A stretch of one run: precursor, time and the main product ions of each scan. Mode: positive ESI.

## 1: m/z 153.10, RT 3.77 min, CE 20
• 109.08 = 100
• 128.08 = 67
• 82.07 = 27
• 100.08 = 24
• 70.07 = 20

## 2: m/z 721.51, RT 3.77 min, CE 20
• 89.06 = 100
• 133.09 = 61
• 147.11 = 38
• 103.08 = 36
• 177.12 = 27
• 87.08 = 20
• 87.05 = 18
• 191.13 = 17
• 101.10 = 16
• 101.06 = 16
• 145.13 = 16
• 721.52 = 12
• 333.15 = 12
• 159.14 = 10
• 115.12 = 10
• 161.12 = 9
• 117.10 = 9
• 129.10 = 9
• 90.07 = 8
• 205.15 = 8
• 719.50 = 8

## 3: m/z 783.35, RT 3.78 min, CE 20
• 89.06 = 100
• 133.09 = 75
• 103.08 = 54
• 147.11 = 34
• 87.08 = 27
• 191.13 = 27
• 184.08 = 24
• 101.10 = 23
• 117.10 = 20
• 177.12 = 20
• 87.05 = 18
• 115.12 = 17
• 101.06 = 17
• 73.07 = 17
• 129.09 = 15
• 783.56 = 15
• 205.15 = 15
• 159.14 = 14
• 783.36 = 14
• 73.03 = 14
• 85.07 = 13
• 145.13 = 12
• 780.55 = 12
• 783.15 = 11

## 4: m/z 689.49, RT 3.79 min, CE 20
• 89.06 = 100
• 133.09 = 78
• 147.11 = 48
• 191.13 = 36
• 103.08 = 34
• 232.16 = 24
• 177.12 = 22
• 87.05 = 17
• 101.06 = 15
• 205.15 = 13
• 159.14 = 13

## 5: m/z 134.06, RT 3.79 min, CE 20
• 134.07 = 100
• 86.10 = 59
• 106.07 = 51

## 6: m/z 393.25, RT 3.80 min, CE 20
• 155.02 = 100
• 376.27 = 84
• 71.09 = 46
• 229.15 = 33
• 109.07 = 29

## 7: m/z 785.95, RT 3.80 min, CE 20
• 89.06 = 100
• 133.09 = 91
• 103.08 = 48
• 147.11 = 42
• 177.12 = 30
• 191.13 = 23
• 184.08 = 20
• 87.05 = 20
• 131.11 = 18
• 145.13 = 18
• 101.10 = 17
• 159.14 = 17
• 129.10 = 16
• 785.77 = 16
• 87.08 = 16
• 205.15 = 15
• 786.16 = 15
• 101.06 = 15
• 161.12 = 15
• 115.12 = 14
• 783.56 = 14
• 85.07 = 13
• 785.56 = 13
• 73.07 = 13

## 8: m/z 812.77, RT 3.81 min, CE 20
• 89.06 = 100
• 133.09 = 94
• 147.11 = 63
• 103.08 = 58
• 191.13 = 33
• 101.10 = 29
• 87.08 = 28
• 177.12 = 25
• 73.07 = 23
• 101.06 = 22
• 145.13 = 21
• 333.15 = 21
• 115.12 = 21
• 378.12 = 19
• 161.12 = 19
• 812.57 = 19
• 131.11 = 18
• 73.03 = 17
• 87.05 = 17
• 235.16 = 16
• 249.18 = 16
• 85.07 = 16
• 159.14 = 15
• 278.72 = 15

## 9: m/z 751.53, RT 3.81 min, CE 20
• 89.06 = 100
• 133.09 = 58
• 103.08 = 44
• 147.11 = 34
• 191.13 = 30
• 177.12 = 28
• 145.13 = 19
• 87.05 = 19
• 87.08 = 17
• 101.10 = 15
• 115.12 = 14
• 101.06 = 14
• 117.10 = 14
• 315.14 = 13
• 73.03 = 12
• 129.10 = 12
• 159.14 = 11
• 73.07 = 10
• 205.15 = 9
• 751.53 = 9

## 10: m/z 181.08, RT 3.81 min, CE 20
• 181.08 = 100
• 138.07 = 28

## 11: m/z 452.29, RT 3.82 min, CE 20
• 337.28 = 100
• 155.02 = 65
• 417.25 = 51
• 339.29 = 38
• 419.26 = 34
• 263.24 = 31
• 338.28 = 27
• 173.03 = 18
• 98.99 = 17
• 95.09 = 14
• 340.30 = 13
• 414.31 = 10
• 109.11 = 9
• 418.25 = 9
• 265.26 = 9
• 264.25 = 9
• 420.27 = 8
• 81.07 = 8
• 245.23 = 7
• 123.12 = 6
• 435.26 = 5
• 341.31 = 5

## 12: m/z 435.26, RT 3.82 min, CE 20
• 337.28 = 100
• 155.02 = 90
• 263.24 = 57
• 229.15 = 46
• 417.25 = 45
• 339.30 = 41
• 98.99 = 39
• 416.32 = 37
• 399.25 = 31
• 419.26 = 31
• 173.03 = 26
• 338.29 = 26

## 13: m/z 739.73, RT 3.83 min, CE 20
• 89.06 = 100
• 333.15 = 59
• 133.09 = 56
• 103.08 = 45
• 147.11 = 39
• 191.13 = 32
• 177.12 = 27
• 101.06 = 23
• 87.05 = 22
• 101.10 = 19
• 159.14 = 18
• 87.08 = 17
• 131.11 = 17
• 145.13 = 16
• 739.53 = 15
• 115.12 = 14
• 129.10 = 14
• 739.73 = 12
• 334.15 = 12
• 73.03 = 11
• 205.15 = 10
• 117.10 = 10

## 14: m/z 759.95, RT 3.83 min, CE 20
• 89.06 = 100
• 103.08 = 69
• 133.09 = 69
• 147.11 = 41
• 177.12 = 29
• 191.13 = 26
• 184.08 = 20
• 759.58 = 18
• 205.15 = 18
• 117.10 = 16
• 101.06 = 16
• 129.09 = 15
• 87.08 = 15
• 87.05 = 14
• 145.13 = 14
• 73.07 = 14
• 101.10 = 13
• 159.14 = 11
• 161.12 = 11
• 760.15 = 11

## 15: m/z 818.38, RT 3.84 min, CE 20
• 89.06 = 100
• 133.09 = 76
• 103.08 = 56
• 147.11 = 39
• 191.13 = 36
• 393.25 = 31
• 87.08 = 29
• 177.12 = 24
• 159.14 = 22
• 87.05 = 22
• 115.12 = 21
• 131.11 = 20
• 205.15 = 19
• 333.15 = 19
• 129.10 = 17
• 235.16 = 16
• 101.06 = 15
• 85.07 = 14
• 101.10 = 14

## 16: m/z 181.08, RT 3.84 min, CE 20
• 181.08 = 100
• 138.07 = 36
• 124.06 = 30
• 105.04 = 28
• 110.08 = 14

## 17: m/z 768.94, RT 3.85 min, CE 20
• 333.15 = 100
• 89.06 = 62
• 133.09 = 40
• 103.08 = 37
• 147.11 = 35
• 334.15 = 24
• 191.13 = 20
• 177.12 = 19
• 87.05 = 14
• 117.10 = 14
• 205.15 = 12
• 101.06 = 12
• 87.08 = 12
• 101.10 = 12
• 145.13 = 12
• 161.12 = 10
• 73.03 = 10
• 85.07 = 10
• 159.14 = 10
• 131.11 = 9
• 115.12 = 9
• 143.11 = 8
• 769.15 = 8
• 249.18 = 8
• 235.16 = 8
• 73.07 = 8
• 129.10 = 8

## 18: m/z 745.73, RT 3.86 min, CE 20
• 89.06 = 100
• 133.09 = 64
• 103.08 = 59
• 333.15 = 59
• 147.11 = 41
• 177.12 = 36
• 191.13 = 25
• 87.08 = 23
• 205.15 = 18
• 334.16 = 18
• 101.10 = 16
• 129.10 = 15
• 145.13 = 15
• 117.10 = 14
• 87.05 = 14
• 115.12 = 13
• 745.53 = 12
• 159.14 = 12
• 73.03 = 11
• 249.18 = 11
• 161.12 = 10
• 101.06 = 10

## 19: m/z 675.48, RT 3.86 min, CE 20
• 89.06 = 100
• 133.09 = 65
• 103.08 = 46
• 147.11 = 40
• 238.10 = 30
• 191.13 = 26
• 177.12 = 24
• 87.05 = 19
• 129.10 = 17
• 101.06 = 16
• 205.15 = 15
• 145.13 = 14

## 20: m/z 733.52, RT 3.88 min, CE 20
• 89.06 = 100
• 133.09 = 57
• 103.08 = 39
• 147.11 = 35
• 191.13 = 23
• 177.12 = 20
• 101.06 = 20
• 205.15 = 17
• 733.53 = 16
• 87.05 = 14
• 101.10 = 12
• 87.08 = 12
• 145.13 = 12
• 131.11 = 11
• 117.10 = 11
• 159.14 = 10
• 733.72 = 10
• 235.16 = 9
• 129.10 = 9
• 115.12 = 9
• 203.17 = 8
• 279.19 = 8
• 161.12 = 8
• 249.18 = 8

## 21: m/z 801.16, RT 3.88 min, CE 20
• 89.06 = 100
• 133.09 = 91
• 147.11 = 55
• 103.08 = 43
• 177.12 = 39
• 393.25 = 36
• 191.13 = 34
• 101.06 = 25
• 115.12 = 25
• 159.14 = 23
• 87.08 = 22
• 117.10 = 22
• 73.07 = 22
• 205.15 = 21
• 101.10 = 21
• 87.05 = 18
• 131.11 = 17
• 313.28 = 16
• 235.16 = 16
• 145.13 = 15
• 161.12 = 15
• 799.57 = 15

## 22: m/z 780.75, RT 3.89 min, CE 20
• 89.06 = 100
• 133.09 = 60
• 147.11 = 59
• 103.08 = 50
• 191.13 = 30
• 205.15 = 24
• 101.06 = 23
• 87.05 = 21
• 87.08 = 21
• 177.12 = 20
• 184.08 = 19
• 129.10 = 19
• 101.10 = 17
• 145.13 = 17
• 333.15 = 15
• 780.56 = 15
• 85.07 = 15
• 115.12 = 14
• 159.14 = 14
• 780.35 = 14
• 131.11 = 12
• 117.10 = 12
• 73.03 = 12
• 161.12 = 11

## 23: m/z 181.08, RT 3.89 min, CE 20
• 181.08 = 100
• 138.07 = 34
• 124.06 = 23
• 110.08 = 10
• 69.05 = 8
• 105.04 = 7
• 137.09 = 6
• 163.07 = 5
• 67.03 = 5
• 108.06 = 5
• 83.06 = 4

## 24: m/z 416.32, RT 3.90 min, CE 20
• 416.32 = 100
• 76.04 = 77
• 119.09 = 39
• 155.02 = 34
• 323.28 = 31
• 341.29 = 30

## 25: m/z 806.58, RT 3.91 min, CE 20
• 89.06 = 100
• 133.09 = 100
• 103.08 = 54
• 806.58 = 47
• 147.11 = 46
• 177.12 = 27
• 101.06 = 25
• 191.13 = 24
• 87.08 = 23
• 393.25 = 22
• 115.12 = 21
• 101.10 = 20
• 184.08 = 20
• 806.77 = 19
• 145.13 = 19
• 205.15 = 17
• 87.05 = 17
• 159.14 = 16
• 73.03 = 15
• 117.10 = 15
• 129.10 = 14
• 803.58 = 12
• 161.12 = 12

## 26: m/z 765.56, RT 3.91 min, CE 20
• 89.06 = 100
• 133.09 = 83
• 333.15 = 80
• 103.08 = 53
• 147.11 = 48
• 191.13 = 42
• 177.12 = 22
• 205.15 = 20
• 115.12 = 19
• 117.10 = 18
• 87.05 = 16
• 131.11 = 16
• 87.09 = 15
• 101.06 = 15
• 101.10 = 15
• 159.14 = 15
• 145.13 = 15
• 765.55 = 14
• 334.15 = 14
• 763.54 = 13
• 73.03 = 13
• 161.12 = 13
• 85.07 = 12
• 765.75 = 11
• 762.75 = 11
• 129.10 = 11
• 765.36 = 9
• 765.94 = 9

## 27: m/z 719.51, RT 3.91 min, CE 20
• 89.06 = 100
• 133.09 = 70
• 103.08 = 51
• 147.11 = 35
• 177.12 = 33
• 87.05 = 24
• 87.08 = 23
• 129.10 = 22
• 191.13 = 21
• 117.10 = 17
• 159.14 = 16
• 145.13 = 15
• 101.10 = 15
• 161.12 = 14
• 205.15 = 14
• 101.06 = 14
• 115.12 = 13
• 235.16 = 13
• 131.11 = 12
• 73.07 = 11
• 716.68 = 11
• 99.08 = 11

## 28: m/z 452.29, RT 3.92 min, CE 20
• 337.28 = 100
• 417.25 = 52
• 155.02 = 51
• 339.30 = 35
• 419.26 = 32
• 263.24 = 31
• 338.28 = 20
• 414.31 = 17
• 173.03 = 15
• 98.99 = 13
• 418.25 = 12
• 95.09 = 12
• 81.07 = 11
• 245.23 = 10
• 340.30 = 8
• 415.31 = 8
• 109.11 = 7
• 83.09 = 7
• 265.26 = 6
• 264.25 = 6
• 420.27 = 6
• 341.31 = 6
• 435.26 = 6
• 121.11 = 5
• 416.32 = 5
• 123.12 = 4
• 432.32 = 4
• 93.07 = 4

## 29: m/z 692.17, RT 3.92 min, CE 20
• 89.06 = 100
• 133.09 = 63
• 103.08 = 48
• 147.11 = 46
• 181.08 = 36
• 191.13 = 31
• 87.08 = 22
• 416.32 = 20
• 117.10 = 19
• 177.12 = 17
• 129.10 = 16
• 101.10 = 15
• 232.16 = 14
• 205.15 = 13
• 692.49 = 13
• 101.06 = 12
• 161.12 = 12

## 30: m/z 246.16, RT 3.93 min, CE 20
• 134.07 = 100
• 246.21 = 13

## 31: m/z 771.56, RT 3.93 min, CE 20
• 89.06 = 100
• 133.09 = 80
• 103.08 = 57
• 147.11 = 43
• 333.15 = 40
• 177.12 = 28
• 191.13 = 28
• 771.55 = 22
• 101.10 = 21
• 87.08 = 21
• 129.10 = 19
• 205.15 = 18
• 334.16 = 17
• 101.06 = 16
• 159.14 = 15
• 771.75 = 15
• 117.10 = 14
• 235.16 = 12
• 87.05 = 12
• 73.03 = 12
• 161.12 = 12
• 115.12 = 11
• 131.11 = 10

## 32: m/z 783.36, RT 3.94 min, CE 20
• 89.06 = 100
• 133.09 = 67
• 103.08 = 66
• 184.08 = 53
• 147.11 = 45
• 177.12 = 42
• 783.58 = 37
• 191.13 = 36
• 87.08 = 27
• 101.06 = 25
• 101.10 = 22
• 205.15 = 21
• 159.14 = 19
• 129.10 = 18
• 85.07 = 17
• 780.75 = 16
• 131.11 = 16
• 145.13 = 15
• 783.17 = 14
• 73.07 = 14
• 117.10 = 14
• 333.15 = 13
• 780.56 = 13
• 783.36 = 12
• 87.05 = 12

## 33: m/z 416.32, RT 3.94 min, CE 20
• 416.32 = 100
• 76.04 = 60
• 341.29 = 24
• 323.28 = 18
• 119.09 = 18
• 155.02 = 17
• 85.07 = 12
• 95.09 = 11
• 81.07 = 9
• 324.28 = 8
• 399.23 = 8

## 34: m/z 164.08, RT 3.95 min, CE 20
• 100.08 = 100

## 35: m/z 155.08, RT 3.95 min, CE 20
• 109.08 = 100
• 128.08 = 76
• 82.07 = 35
• 100.08 = 33
• 70.07 = 18
• 67.03 = 14

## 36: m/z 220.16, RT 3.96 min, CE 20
• 185.12 = 100
• 139.12 = 93
• 203.13 = 77

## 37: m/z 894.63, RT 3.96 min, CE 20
• 89.06 = 100
• 133.09 = 67
• 103.08 = 56
• 87.08 = 40
• 101.10 = 39
• 191.13 = 29
• 87.05 = 27
• 177.12 = 26
• 894.62 = 26
• 173.03 = 23

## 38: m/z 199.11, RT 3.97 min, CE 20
• 70.07 = 100
• 153.11 = 56

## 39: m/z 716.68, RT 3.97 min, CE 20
• 89.06 = 100
• 133.09 = 70
• 103.08 = 51
• 147.11 = 37
• 191.13 = 29
• 177.12 = 28
• 87.08 = 18
• 87.05 = 16
• 117.10 = 15
• 716.51 = 14
• 145.13 = 14
• 101.06 = 13
• 115.12 = 12
• 235.16 = 12
• 85.07 = 12
• 101.10 = 12
• 129.10 = 11
• 161.12 = 10
• 337.23 = 10
• 159.14 = 10

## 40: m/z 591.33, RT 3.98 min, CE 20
• 181.08 = 100
• 393.25 = 22
• 313.28 = 18
• 155.02 = 9
• 394.25 = 7
• 182.08 = 6

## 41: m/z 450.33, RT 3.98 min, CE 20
• 337.28 = 100
• 417.25 = 53
• 155.02 = 45
• 414.31 = 40
• 263.24 = 36
• 338.29 = 24
• 98.99 = 20
• 339.30 = 15
• 173.03 = 15
• 432.32 = 14
• 109.11 = 12
• 95.09 = 12
• 245.23 = 10
• 415.31 = 10
• 418.25 = 10
• 419.26 = 9
• 81.07 = 9
• 450.33 = 7
• 448.31 = 6
• 137.14 = 6
• 339.28 = 6
• 97.11 = 6
• 121.10 = 5
• 67.06 = 5
• 412.30 = 5
• 76.04 = 5
• 161.14 = 5
• 181.08 = 5

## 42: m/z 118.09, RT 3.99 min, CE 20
• 72.08 = 100
• 76.08 = 50

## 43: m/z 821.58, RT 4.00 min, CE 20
• 89.06 = 100
• 133.09 = 84
• 103.08 = 54
• 147.11 = 49
• 177.12 = 33
• 191.13 = 32
• 393.25 = 25
• 101.06 = 24
• 205.15 = 22
• 821.58 = 22
• 87.08 = 21
• 85.07 = 17
• 145.13 = 17
• 115.12 = 17
• 313.28 = 16
• 818.58 = 16
• 821.19 = 15
• 87.05 = 15
• 117.06 = 14
• 101.10 = 14
• 161.12 = 14
• 235.16 = 14
• 285.72 = 13
• 821.51 = 13
• 159.14 = 13
• 821.38 = 13

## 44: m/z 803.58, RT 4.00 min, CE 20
• 133.09 = 100
• 89.06 = 92
• 103.08 = 64
• 147.11 = 54
• 177.12 = 35
• 191.13 = 26
• 87.08 = 25
• 393.25 = 23
• 101.10 = 23
• 131.11 = 23
• 87.05 = 23
• 803.57 = 21
• 159.14 = 19
• 101.06 = 15
• 184.08 = 15
• 73.07 = 15
• 129.10 = 15
• 115.12 = 14
• 85.07 = 14
• 803.78 = 14
• 145.13 = 13
• 313.28 = 13
• 205.15 = 13
• 800.77 = 13
• 235.16 = 13
• 117.10 = 13
• 800.98 = 12
• 801.17 = 12

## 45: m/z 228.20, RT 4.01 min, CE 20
• 152.08 = 100
• 95.09 = 58
• 109.11 = 35
• 85.03 = 34
• 67.06 = 31
• 69.07 = 31

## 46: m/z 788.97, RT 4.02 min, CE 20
• 89.06 = 100
• 133.09 = 72
• 103.08 = 51
• 786.61 = 45
• 147.11 = 42
• 177.12 = 39
• 333.15 = 38
• 191.13 = 24
• 184.08 = 23
• 129.10 = 21
• 161.12 = 20
• 87.08 = 19
• 788.77 = 18
• 101.06 = 17
• 115.12 = 16
• 159.14 = 16
• 101.10 = 16
• 786.16 = 15
• 131.11 = 15
• 786.56 = 15
• 788.96 = 14
• 117.10 = 14
• 786.35 = 12
• 205.15 = 12
• 786.96 = 12
• 87.05 = 12
• 145.13 = 10
• 85.07 = 10

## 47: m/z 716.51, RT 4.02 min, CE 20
• 89.06 = 100
• 133.09 = 87
• 103.08 = 56
• 147.11 = 43
• 191.13 = 41
• 177.12 = 35
• 101.10 = 27
• 87.05 = 22
• 87.09 = 21
• 235.16 = 18
• 73.07 = 17
• 73.03 = 17
• 101.06 = 17
• 145.13 = 16
• 117.10 = 14
• 159.14 = 14
• 161.12 = 14

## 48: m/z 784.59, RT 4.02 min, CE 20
• 89.06 = 100
• 184.08 = 96
• 133.09 = 94
• 784.59 = 71
• 782.58 = 68
• 147.11 = 57
• 103.08 = 57
• 191.13 = 41
• 177.12 = 31
• 87.05 = 31
• 205.15 = 28
• 87.08 = 28
• 115.12 = 27
• 101.10 = 24
• 235.16 = 21
• 159.14 = 20
• 101.06 = 19
• 117.10 = 18
• 782.96 = 18
• 145.13 = 18
• 131.11 = 17
• 73.07 = 16
• 129.10 = 16
• 85.07 = 16
• 117.06 = 13

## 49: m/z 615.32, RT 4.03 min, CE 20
• 181.08 = 100
• 182.08 = 6
• 89.06 = 6
• 155.02 = 6
• 417.25 = 6
• 339.30 = 6
• 337.28 = 6
• 419.26 = 4
• 263.24 = 4
• 341.31 = 4

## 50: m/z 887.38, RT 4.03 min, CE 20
• 89.06 = 100
• 133.09 = 56
• 414.31 = 52
• 103.08 = 44
• 432.32 = 43
• 147.11 = 43
• 191.13 = 38
• 177.12 = 30
• 115.12 = 26
• 450.33 = 25
• 117.10 = 22
• 101.06 = 22
• 87.09 = 22
• 625.53 = 22
• 101.10 = 21
• 433.32 = 20
• 131.11 = 19
• 627.54 = 19

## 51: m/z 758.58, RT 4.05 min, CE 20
• 758.58 = 100
• 184.08 = 88
• 89.06 = 69
• 133.09 = 59
• 103.08 = 37
• 147.11 = 33
• 177.12 = 15
• 101.10 = 14
• 87.05 = 13
• 101.06 = 13
• 191.13 = 13
• 145.13 = 10
• 87.08 = 10
• 129.10 = 10
• 117.10 = 9
• 131.11 = 9
• 205.15 = 8
• 159.14 = 8
• 131.08 = 8
• 756.56 = 8
• 756.95 = 8
• 73.03 = 7
• 73.07 = 7
• 235.16 = 7
• 756.53 = 7
• 103.04 = 7
• 85.07 = 6

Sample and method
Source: Homo sapiens
MS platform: Bruker Impact II QqTOF
Study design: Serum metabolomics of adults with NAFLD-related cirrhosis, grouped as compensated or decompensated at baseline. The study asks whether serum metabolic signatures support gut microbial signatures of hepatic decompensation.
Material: serum
Clinical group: compensated NAFLD-related cirrhosis
Method: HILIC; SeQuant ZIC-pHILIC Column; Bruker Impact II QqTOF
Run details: chromatography: HILIC; SeQuant ZIC-pHILIC Column
Title: Cirrhosis-related metabolomics study
